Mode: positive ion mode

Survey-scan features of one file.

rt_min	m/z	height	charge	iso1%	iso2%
2.40	554.801	5.6e3	2	61	-
2.40	218.974	4.5e3	-	-	-
2.41	338.805	5.9e3	-	-	-
2.41	431.197	4.0e3	-	-	-
2.41	277.117	3.3e3	-	-	-
2.42	269.160	1.2e4	-	-	-
2.42	368.227	1.1e4	-	-	-
2.42	453.726	1.0e4	2	47	-
2.42	442.892	7.0e3	-	-	-
2.42	261.140	6.5e3	-	-	-
2.42	184.619	6.3e3	-	-	-
2.42	389.546	4.7e3	3	63	-
2.42	315.471	3.6e3	-	-	-
2.42	317.216	3.3e3	-	-	-
2.42	344.857	6.6e3	3	55	-
2.42	350.206	4.2e3	2	47	-
2.42	437.565	3.8e3	-	-	-
2.42	676.088	3.7e3	2	116	-
2.42	568.281	3.2e3	-	-	-
2.42	516.773	3.1e3	-	-	-
2.42	472.237	3.0e3	-	-	-
2.43	295.482	5.7e3	3	49	-
2.43	442.718	5.5e3	-	-	-
2.43	464.573	5.3e3	-	-	-
2.43	676.337	5.1e3	2	46	-
2.43	374.205	3.6e3	3	58	-
2.43	231.169	3.6e3	-	-	-
2.43	464.901	3.2e3	-	-	-
2.43	572.287	1.1e4	3	87	-
2.43	279.096	7.1e3	-	-	-
2.43	558.284	3.7e3	-	-	-
2.43	713.375	3.5e3	-	-	-
2.43	438.955	3.4e3	-	-	-
2.43	439.206	3.3e3	-	-	-
2.43	256.954	3.1e3	-	-	-
2.43	511.931	3.0e3	-	-	-
2.44	475.917	1.7e4	3	71	-
2.44	429.468	7.9e3	-	-	-
2.44	511.255	7.6e3	3	77	-
2.44	388.550	7.3e3	3	71	-
2.44	321.131	4.2e3	-	-	-
2.44	300.201	3.2e3	-	-	-
2.44	388.556	7.8e3	3	67	-
2.44	339.202	3.1e3	-	-	-
2.44	274.965	3.1e3	-	-	-
2.45	391.196	9.3e3	3	55	-
2.45	403.846	6.1e3	3	55	-
2.45	393.884	3.6e3	-	-	-
2.45	326.181	3.3e3	-	-	-
2.45	661.750	3.2e3	-	-	-
2.45	391.859	3.2e3	-	-	-
2.45	626.788	1.0e4	-	-	-
2.45	359.227	9.8e3	-	-	-
2.45	586.286	9.2e3	2	71	-
2.45	619.259	7.4e3	1	39	-
2.45	430.847	6.2e3	-	-	-
2.45	155.153	5.9e3	-	-	-
2.45	466.272	4.0e3	-	-	-
2.45	452.235	3.9e3	-	-	-
2.45	526.931	3.1e3	3	85	-
2.46	118.122	6.6e3	-	-	-
2.46	648.770	6.4e3	2	64	-
2.46	126.991	5.4e3	-	-	-
2.46	426.257	5.1e3	-	-	-
2.46	637.779	4.5e3	-	-	-
2.46	659.759	4.5e3	2	53	-
2.46	651.807	5.9e3	2	78	-
2.46	236.999	4.7e3	-	-	-
2.46	319.131	4.2e3	-	-	-
2.47	506.520	1.7e4	-	-	-
2.47	474.233	1.3e4	3	62	-
2.47	434.876	8.5e3	3	77	-
2.47	447.525	5.2e3	3	65	-
2.47	674.680	4.6e3	3	103	-
2.47	507.017	4.6e3	-	-	-
2.47	413.005	3.7e3	-	-	-
2.47	515.316	3.6e3	-	-	-
2.47	346.231	3.3e3	-	-	-
2.47	359.873	3.0e3	-	-	-
2.48	464.272	1.6e4	2	55	-
2.48	506.271	1.6e4	2	65	-
2.48	471.205	1.3e4	3	58	-
2.48	687.325	1.2e4	2	61	-
2.48	355.927	1.1e4	2	33	-
2.48	461.586	6.3e3	-	-	-
2.48	405.215	5.7e3	-	-	-
2.48	322.503	5.7e3	-	-	-
2.48	405.419	5.7e3	-	-	-
2.48	257.975	5.6e3	-	-	-
2.48	488.286	4.6e3	-	-	-
2.48	353.906	4.2e3	-	-	-
2.48	516.004	4.0e3	-	-	-
2.48	486.754	3.9e3	-	-	-
2.48	691.362	3.8e3	2	84	-
2.48	617.326	3.2e3	-	-	-
2.48	417.245	3.2e3	-	-	-
2.48	450.197	3.1e3	-	-	-
2.48	483.852	3.0e3	-	-	-
2.48	459.219	7.8e3	-	-	-
2.48	356.181	7.5e3	-	-	-
2.48	461.246	7.2e3	-	-	-
2.48	353.654	6.2e3	-	-	-
2.48	301.119	6.0e3	-	-	-
2.48	491.289	5.6e3	3	84	-
2.48	475.256	4.8e3	-	-	-
2.48	515.753	3.7e3	2	75	-
2.48	497.241	3.6e3	2	63	-
2.49	534.738	4.5e3	-	-	-
2.49	505.267	3.8e3	3	85	-
2.49	274.968	3.3e3	-	-	-
2.49	384.772	1.3e4	2	48	-
2.49	370.210	7.7e3	3	61	-
2.49	554.802	4.5e3	1	30	-
2.49	768.537	3.1e3	-	-	-
2.50	174.021	1.3e4	-	-	-
2.50	490.780	5.1e3	-	-	-
2.50	274.965	3.3e3	-	-	-
2.50	779.856	3.1e3	2	85	-
2.50	460.276	1.4e4	-	-	-
2.50	520.241	1.2e4	3	72	-
2.50	760.878	6.9e3	2	97	-
2.50	154.990	5.1e3	-	-	-
2.50	126.998	4.9e3	-	-	-
2.50	176.553	4.7e3	-	-	-
2.50	398.682	3.9e3	-	-	-
2.51	379.716	1.4e4	-	-	-
2.51	465.240	4.7e3	-	-	-
2.51	391.554	1.6e4	3	59	-
2.51	501.770	1.6e4	2	55	-
2.51	457.893	1.5e4	-	-	-
2.51	343.673	1.3e4	-	-	-
2.51	197.172	1.2e4	-	-	-
2.51	343.924	1.0e4	-	-	-
2.51	586.824	9.9e3	2	60	-
2.51	269.126	5.2e3	-	-	-
2.51	218.974	4.4e3	-	-	-
2.51	470.540	4.0e3	-	-	-
2.51	334.852	3.0e3	-	-	-
2.52	198.939	1.9e4	-	-	-
2.52	188.919	1.4e4	-	-	-
2.52	605.800	9.0e3	-	-	-
2.52	77.038	6.8e3	-	-	-
2.52	216.950	3.2e3	-	-	-
2.52	352.206	1.1e4	2	36	-
2.52	585.378	7.1e3	-	-	-
2.52	653.301	5.9e3	-	-	-
2.52	678.350	3.2e3	-	-	-
2.52	364.187	3.0e3	-	-	-
2.53	393.678	9.8e3	2	24	-
2.53	557.252	7.5e3	2	69	-
2.53	806.318	6.6e3	-	-	-
2.53	519.245	4.7e3	-	-	-
2.53	613.796	4.5e3	2	75	-
2.53	470.715	3.9e3	-	-	-
2.53	541.541	3.9e3	3	66	-
2.53	326.796	3.6e3	-	-	-
2.53	383.195	3.6e3	-	-	-
2.53	540.704	3.2e3	-	-	-
2.53	388.934	1.9e4	-	-	-
2.53	803.317	1.8e4	2	84	-
2.53	795.330	1.5e4	2	86	-
2.53	417.244	1.5e4	-	-	-
2.53	521.734	1.4e4	2	48	-
2.53	548.531	1.4e4	3	83	-
2.53	528.555	1.3e4	3	63	-
2.53	518.909	1.2e4	-	-	-
2.53	396.671	1.0e4	-	-	-
2.53	842.372	9.8e3	1	44	-
2.53	765.651	9.7e3	2	73	-
2.53	543.208	9.4e3	3	90	-
2.53	622.293	9.3e3	-	-	-
2.53	745.379	9.1e3	1	33	-
2.53	398.420	9.0e3	-	-	-
2.53	541.208	8.7e3	-	-	-
2.53	504.578	8.6e3	-	-	-
2.53	517.771	8.2e3	-	-	-
2.53	524.563	8.2e3	3	60	-
2.53	715.838	8.0e3	2	85	-
2.53	814.304	8.0e3	2	82	-
2.53	398.670	7.5e3	-	-	-
2.53	457.213	7.4e3	2	46	-
2.53	304.160	7.2e3	-	-	-
2.53	396.419	6.3e3	-	-	-
2.53	411.900	6.3e3	-	-	-
2.53	528.224	6.0e3	-	-	-
2.53	688.358	5.9e3	1	41	-
2.53	787.345	5.9e3	-	-	-
2.53	537.884	5.8e3	3	79	-
2.53	531.552	5.7e3	-	-	-
2.53	489.694	4.9e3	-	-	-
2.53	473.491	4.3e3	2	70	-
2.53	473.742	4.2e3	-	-	-
2.53	484.884	4.1e3	-	-	-
2.53	407.909	4.1e3	-	-	-
2.53	568.534	4.0e3	3	69	-
2.53	406.408	3.9e3	-	-	-
2.53	540.870	3.8e3	-	-	-
2.53	407.653	3.8e3	-	-	-
2.53	383.444	3.6e3	-	-	-
2.54	361.197	1.4e4	2	45	-
